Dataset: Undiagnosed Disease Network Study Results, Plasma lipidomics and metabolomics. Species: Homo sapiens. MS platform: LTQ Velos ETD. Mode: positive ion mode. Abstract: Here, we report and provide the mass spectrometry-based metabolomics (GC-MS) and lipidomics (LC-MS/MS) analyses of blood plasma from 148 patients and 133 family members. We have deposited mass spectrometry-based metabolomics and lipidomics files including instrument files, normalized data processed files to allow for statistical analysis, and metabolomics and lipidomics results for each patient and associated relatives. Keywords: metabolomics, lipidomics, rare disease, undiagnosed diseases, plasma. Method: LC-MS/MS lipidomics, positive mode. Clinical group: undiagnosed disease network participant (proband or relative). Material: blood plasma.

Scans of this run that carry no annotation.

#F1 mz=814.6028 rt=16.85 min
755.4636(12.2)
631.4670(100.0)
629.5364(8.2)
609.4865(16.5)
427.2220(4.3)
343.3073(5.7)
342.3070(7.5)
341.3043(5.0)
184.0727(49.2)
146.9813(40.5)

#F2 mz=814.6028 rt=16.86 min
756.6683(5.5)
755.4974(64.1)
631.5225(8.5)
629.6094(100.0)
628.6234(19.8)
627.6183(12.7)

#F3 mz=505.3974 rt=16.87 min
496.9260(100.0)
488.3858(32.8)
487.3508(58.3)
470.2821(5.0)
469.3518(7.0)
461.3567(4.4)
454.3315(4.6)
447.3127(12.4)
445.4277(13.4)
431.4791(4.4)
429.2503(4.9)
417.3019(4.6)
399.4701(4.5)
364.2537(4.2)
283.1123(4.2)
281.9785(4.8)
167.0550(4.4)
151.1123(4.1)

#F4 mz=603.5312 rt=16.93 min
603.5243(100.0)
547.4685(4.3)
529.4736(8.8)
341.3147(2.8)
319.2095(32.8)
301.1822(3.1)
267.1634(13.4)
263.1723(24.9)
249.1245(4.0)
245.1499(5.9)
177.0651(3.4)
175.0691(4.2)
163.0633(4.8)
161.0116(3.3)
149.0006(4.2)
147.0207(2.5)
137.0925(2.5)
134.9998(3.0)

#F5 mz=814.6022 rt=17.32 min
731.7679(5.2)
673.5156(7.0)
670.0903(6.5)
629.5551(5.3)
622.4709(7.1)
525.3205(8.2)
524.3063(7.9)
504.3401(12.5)
503.3287(17.2)
502.3290(31.1)
455.2248(5.0)
387.2898(7.2)
354.8304(5.6)
184.0728(100.0)
173.9969(5.7)
145.0421(5.6)
136.9642(5.1)
133.1006(6.1)

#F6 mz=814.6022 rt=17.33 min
756.6302(33.2)
755.4263(8.3)
674.5094(8.6)
673.5364(83.4)
629.5444(100.0)
628.6297(18.1)
627.6155(8.3)
504.3746(5.7)
503.3966(4.4)
502.4522(10.4)

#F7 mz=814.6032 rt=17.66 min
673.5177(6.1)
629.5478(30.7)
500.3142(6.1)
341.3040(4.0)
184.0726(100.0)

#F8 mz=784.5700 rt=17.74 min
725.5235(13.1)
186.0091(10.0)
185.0088(30.4)
184.0253(100.0)

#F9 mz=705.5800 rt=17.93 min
186.0771(10.6)
185.0764(25.9)
184.0728(100.0)

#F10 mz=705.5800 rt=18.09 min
186.0771(10.6)
185.0763(25.8)
184.0728(100.0)

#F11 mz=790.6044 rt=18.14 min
732.6123(24.9)
731.6107(4.6)
649.5434(100.0)
610.6889(4.5)
526.4151(4.4)
184.0124(82.0)

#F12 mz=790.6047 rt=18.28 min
790.5933(5.6)
732.5996(31.4)
731.7368(4.8)
649.5034(20.8)
605.6499(6.8)
524.4120(7.7)
184.0256(100.0)

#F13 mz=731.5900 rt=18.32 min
237.0784(4.7)
186.0770(10.1)
185.0763(24.0)
184.0726(100.0)

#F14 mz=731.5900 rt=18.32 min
713.7151(7.7)
712.6854(4.1)
682.3139(13.9)
186.0598(5.5)
185.0291(21.4)
184.0689(100.0)

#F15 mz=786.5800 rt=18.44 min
645.4844(4.5)
187.0808(9.3)
186.0772(43.5)
185.0764(43.8)
184.0729(100.0)
124.9994(4.0)

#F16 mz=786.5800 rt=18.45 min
743.5457(22.0)
645.5778(18.5)
187.1036(9.7)
186.0457(46.2)
185.0537(47.5)
184.0627(100.0)

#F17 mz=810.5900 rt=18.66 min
186.0755(10.1)
185.0325(28.3)
184.0290(100.0)

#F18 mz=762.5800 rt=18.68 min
187.0805(8.6)
186.0771(39.6)
185.0763(40.4)
184.0728(100.0)
124.9994(5.0)

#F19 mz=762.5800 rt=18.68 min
186.9897(10.6)
186.0310(47.3)
185.0229(46.3)
184.0078(100.0)

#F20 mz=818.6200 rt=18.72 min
781.6504(6.7)
780.6329(30.2)
760.7042(19.5)
759.5814(6.0)
677.6204(5.2)
184.0077(100.0)

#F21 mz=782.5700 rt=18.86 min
723.5813(44.5)
722.6122(31.2)
599.5978(7.9)
598.5892(6.3)
184.0420(100.0)

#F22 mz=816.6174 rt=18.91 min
799.7517(18.3)
758.6654(100.0)
757.6146(12.9)
675.6984(90.9)
674.8549(51.7)
662.2883(5.6)
631.7341(74.7)
601.7047(5.5)
550.4867(4.7)
527.4643(6.2)
526.4672(10.0)
505.4514(15.2)
504.4358(25.1)
503.4866(11.9)
502.5122(9.2)
184.0518(52.1)

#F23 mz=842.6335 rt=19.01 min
783.4903(6.5)
659.4990(60.6)
637.5134(9.9)
184.0724(100.0)
146.9814(20.6)

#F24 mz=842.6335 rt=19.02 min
784.6614(79.2)
783.6054(100.0)
782.9374(9.9)
659.5433(13.2)
657.6446(16.5)
184.0421(4.4)

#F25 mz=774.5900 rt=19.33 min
715.6635(4.9)
186.0466(10.3)
185.0709(29.1)
184.0501(100.0)

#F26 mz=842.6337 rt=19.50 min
825.6426(6.1)
824.7338(4.9)
812.7471(4.8)
810.8322(4.3)
799.4910(4.6)
784.6553(100.0)
783.5117(64.3)
701.6479(10.0)
659.6625(6.1)
657.7139(50.0)
458.3875(14.0)
183.9869(11.5)

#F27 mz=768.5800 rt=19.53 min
768.5758(5.0)
709.4805(12.3)
527.3256(5.6)
185.9722(5.1)
184.9836(16.7)
183.9874(100.0)

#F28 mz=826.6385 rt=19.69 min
826.6341(79.5)
817.7003(5.5)
809.6284(5.9)
808.7798(7.0)
796.9278(8.1)
794.6715(6.3)
790.7820(4.3)
768.6429(36.9)
767.6052(100.0)
766.7653(11.1)
764.6884(7.6)
686.5145(6.8)
641.5855(7.5)
464.3613(8.1)
462.4625(5.4)
279.1442(11.7)
184.0978(19.2)

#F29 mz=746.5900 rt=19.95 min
703.5245(21.2)
184.9914(18.7)
184.0651(100.0)

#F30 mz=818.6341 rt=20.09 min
760.5876(100.0)
759.4167(13.4)
184.0620(16.7)

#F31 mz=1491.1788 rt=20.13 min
944.6340(12.2)
943.6827(100.0)
774.6443(8.8)
761.6207(8.8)
760.6488(80.0)
732.6403(6.0)
731.6493(53.4)

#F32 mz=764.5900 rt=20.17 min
187.0808(9.7)
186.0772(43.7)
185.0764(44.1)
184.0729(100.0)

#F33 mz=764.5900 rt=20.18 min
187.0066(9.7)
186.0234(49.3)
185.0397(47.3)
184.0275(100.0)

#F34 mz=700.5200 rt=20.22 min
682.5612(13.6)
364.2887(100.0)
337.3092(30.2)

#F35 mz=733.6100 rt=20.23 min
715.6744(10.5)
714.5938(7.1)
292.3253(4.0)
185.9956(5.0)
184.9657(20.5)
183.9860(100.0)

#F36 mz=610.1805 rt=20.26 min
418.9939(6.1)
415.0358(10.1)
400.9834(18.2)
355.0691(100.0)
344.9757(4.6)
299.0610(17.3)
285.0090(29.9)
281.0505(20.9)
266.9983(12.2)
239.0945(12.0)
221.0838(34.2)
149.0445(18.3)
147.0653(4.1)

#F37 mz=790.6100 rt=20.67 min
187.0808(9.4)
186.0773(43.4)
185.0765(41.8)
184.0729(100.0)

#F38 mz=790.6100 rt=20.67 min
186.9912(11.5)
186.0033(43.4)
185.0068(51.6)
184.0135(100.0)

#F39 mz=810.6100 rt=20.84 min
792.6750(13.0)
751.5785(26.4)
750.5909(18.7)
627.5792(4.1)
184.9808(8.2)
184.0185(100.0)

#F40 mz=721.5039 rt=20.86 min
280.2990(11.3)
186.0772(14.0)
185.0765(22.0)
184.0728(100.0)

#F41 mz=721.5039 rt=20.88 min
597.6284(14.3)
580.6176(4.0)
479.3557(4.2)
281.3080(4.4)
186.0903(13.7)
185.0865(30.7)
184.0081(100.0)

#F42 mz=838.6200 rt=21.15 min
779.6071(8.0)
778.6205(18.6)
185.0055(12.9)
184.0073(100.0)

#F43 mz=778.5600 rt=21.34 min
760.6093(29.3)
637.5607(5.3)
418.3156(6.6)
394.3172(20.9)
393.3237(40.6)
392.3320(29.1)
390.3030(100.0)
389.3817(37.5)
387.3370(10.1)
386.3107(13.0)
385.3058(7.6)

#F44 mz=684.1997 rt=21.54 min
475.0015(8.3)
429.0872(42.6)
400.9834(18.2)
359.0275(88.8)
355.0691(71.6)
341.0167(100.0)
299.0609(14.0)
285.0089(20.3)
281.0504(18.8)
266.9980(7.8)
266.2836(17.5)
239.0944(16.3)
225.0424(30.2)
223.0631(6.4)
221.0838(49.0)
207.0317(6.9)
149.0444(31.8)
147.0652(6.4)

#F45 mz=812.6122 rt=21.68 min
754.5776(5.8)
753.5662(22.2)
752.5695(21.8)
184.0065(100.0)

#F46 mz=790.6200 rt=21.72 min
747.5427(11.5)
186.0157(6.4)
185.0094(23.4)
184.0092(100.0)

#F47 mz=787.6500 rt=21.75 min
769.6465(16.4)
185.9819(8.5)
185.0117(30.2)
184.0088(100.0)

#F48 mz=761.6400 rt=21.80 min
743.6659(4.4)
742.6699(14.9)
184.9977(20.0)
184.0380(100.0)

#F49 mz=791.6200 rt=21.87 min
186.0772(24.1)
185.0764(32.2)
184.0729(100.0)
124.9995(4.0)

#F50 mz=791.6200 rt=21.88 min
762.2211(6.6)
186.0383(22.7)
185.0525(35.1)
184.0466(100.0)

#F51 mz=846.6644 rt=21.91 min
788.7201(100.0)
787.6901(10.6)
661.8032(16.6)

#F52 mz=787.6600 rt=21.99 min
769.6597(18.0)
186.0054(9.6)
184.9797(24.9)
184.0041(100.0)

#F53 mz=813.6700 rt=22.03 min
795.7318(28.4)
186.0087(9.6)
185.0222(27.9)
184.0295(100.0)

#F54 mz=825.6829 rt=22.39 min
807.6949(14.6)
796.3671(8.4)
766.6000(16.4)
765.6297(9.5)
184.9773(5.0)
183.9886(100.0)

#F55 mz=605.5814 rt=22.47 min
588.6360(100.0)
587.9957(13.5)
570.6140(89.3)
569.7891(7.3)
346.3716(69.5)
300.2484(4.8)
299.2661(81.8)

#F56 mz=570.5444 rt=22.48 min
328.3817(15.9)
299.2873(42.7)
272.3225(100.0)
254.3169(25.1)
225.1745(46.0)
207.1968(4.3)
151.0906(4.2)
149.0621(5.9)
137.0434(5.9)
135.0284(9.1)
123.0762(4.9)

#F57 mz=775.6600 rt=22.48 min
757.6804(18.9)
185.9528(11.2)
184.9681(28.1)
183.9757(100.0)

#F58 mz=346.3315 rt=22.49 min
328.3721(6.1)
290.3168(5.9)
272.3048(100.0)
271.3206(18.5)
254.2657(51.1)
253.2780(10.1)
163.1055(4.4)
158.1937(4.8)
149.0752(12.8)
136.0598(4.9)
135.0453(22.3)
121.0280(15.5)
111.0835(5.5)
99.0779(4.6)
98.1371(5.1)
97.1216(10.9)
96.0750(5.1)
95.0990(8.4)

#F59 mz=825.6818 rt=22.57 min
825.6815(6.4)
807.7848(19.9)
766.6788(14.9)
765.7189(6.1)
184.0425(100.0)

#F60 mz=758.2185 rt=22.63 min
429.0875(5.9)
415.0357(22.1)
359.0276(19.9)
355.0691(16.9)
344.9759(6.6)
341.0168(23.8)
299.0610(27.9)
285.0086(4.4)
281.0504(35.8)
239.0946(6.1)
225.0424(11.2)
221.0838(17.3)
184.0728(100.0)
149.0445(23.3)
147.0652(5.2)

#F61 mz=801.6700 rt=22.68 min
783.6667(19.2)
185.9920(9.0)
184.9734(23.9)
183.9922(100.0)

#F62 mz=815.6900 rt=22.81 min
815.6839(12.9)
797.7473(27.3)
186.0030(9.2)
184.9882(26.2)
184.0212(100.0)

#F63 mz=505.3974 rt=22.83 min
505.4003(98.2)
497.4179(36.2)
496.8057(100.0)
488.2762(24.7)
487.3843(85.4)
486.2157(10.8)
475.9233(5.9)
469.4253(9.4)
447.3468(7.6)
445.3221(15.7)
426.3082(14.1)
419.6548(9.5)
413.2952(7.0)
408.3077(5.9)
407.1468(13.9)
371.0152(5.7)
364.2299(7.6)
274.0288(7.4)

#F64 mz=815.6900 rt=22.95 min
797.7112(22.9)
186.0052(8.3)
184.9845(25.8)
183.9920(100.0)

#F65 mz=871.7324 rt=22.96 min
688.5319(21.7)
269.1331(6.2)
268.1297(27.2)
250.1199(11.1)
185.0758(9.1)
184.0727(100.0)
104.1062(6.5)

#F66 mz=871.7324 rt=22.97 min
871.7418(78.4)
853.9442(18.3)
852.8534(8.2)
825.7189(7.2)
813.5448(47.2)
812.5803(64.6)
811.5576(7.0)
787.6473(63.7)
786.7104(6.4)
759.4000(4.6)
689.5028(22.0)
688.5186(100.0)
687.5919(4.4)
633.5316(13.0)
269.0746(11.7)
268.1156(40.7)
250.1389(4.7)
184.0341(6.7)

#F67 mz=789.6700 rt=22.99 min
771.7562(19.7)
186.0737(8.1)
185.0214(27.4)
184.0403(100.0)

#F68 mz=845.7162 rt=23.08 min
836.4310(20.2)
828.7199(11.0)
827.7816(70.6)
827.1556(12.6)
816.7677(77.7)
816.0847(58.7)
790.4545(18.9)
789.2871(82.8)
787.7319(24.1)
786.9417(35.6)
761.5687(27.7)
662.6092(21.9)
656.8402(12.4)
635.5287(22.6)
607.4223(28.9)
530.8790(12.8)
268.1257(40.4)
184.0815(100.0)

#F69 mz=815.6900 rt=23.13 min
797.6823(25.0)
185.9916(8.8)
184.9921(24.5)
183.9925(100.0)

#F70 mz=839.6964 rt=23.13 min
821.7604(22.7)
780.6553(12.0)
779.6967(18.7)
184.0256(100.0)

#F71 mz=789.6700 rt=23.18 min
771.7127(18.7)
186.0388(8.6)
185.0111(26.4)
184.0255(100.0)

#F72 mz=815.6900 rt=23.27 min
797.7037(19.3)
185.9798(7.1)
184.9791(21.5)
183.9931(100.0)

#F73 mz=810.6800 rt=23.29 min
751.5787(26.3)
627.5853(70.1)
626.5798(8.9)
185.0764(4.2)
184.0727(100.0)
146.9814(12.9)

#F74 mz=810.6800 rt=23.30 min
792.7271(18.0)
751.6733(100.0)
750.9084(13.4)
669.6936(9.1)
630.7169(10.4)
627.6419(5.0)
184.0192(9.5)
